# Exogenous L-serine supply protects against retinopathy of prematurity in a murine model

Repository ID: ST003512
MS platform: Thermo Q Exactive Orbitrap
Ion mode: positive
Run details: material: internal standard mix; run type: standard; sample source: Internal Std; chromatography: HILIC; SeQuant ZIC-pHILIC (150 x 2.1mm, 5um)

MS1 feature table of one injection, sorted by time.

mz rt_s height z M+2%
312.891 1324 1.2e4 - -
568.783 1325 1.8e4 - -
418.855 1325 1.6e4 - -
358.853 1325 7.6e3 - -
524.819 1325 7.0e3 - -
812.659 1325 6.9e3 - -
624.775 1325 6.3e3 - -
412.821 1327 5.3e4 - -
224.912 1327 2.4e4 - -
330.875 1327 1.5e4 - -
128.927 1327 1.3e4 - -
440.837 1327 1.2e4 - -
402.881 1327 9.5e3 - -
251.894 1327 6.2e3 - -
452.813 1327 6.1e3 - -
562.775 1327 6.1e3 - -
496.829 1327 6.0e3 - -
145.013 1328 2.6e4 - -
518.785 1328 1.9e4 - -
323.000 1328 1.9e4 - -
600.731 1328 1.5e4 - -
534.759 1328 1.5e4 - -
147.012 1328 1.2e4 - -
706.694 1330 7.4e3 - -
398.845 1330 7.2e3 - -
210.196 1330 6.2e3 - -
494.767 1331 2.5e4 - -
346.849 1331 8.9e3 - -
78.357 1331 6.0e3 - -
428.795 1332 3.1e4 - -
144.951 1332 2.3e4 - -
308.855 1332 2.0e4 - -
144.896 1332 1.1e4 - -
616.705 1332 8.5e3 - -
550.733 1332 8.2e3 - -
430.793 1332 8.1e3 - -
252.996 1332 6.2e3 - -
74.086 1334 1.1e4 - -
240.885 1334 8.5e3 - -
202.891 1335 1.0e4 - -
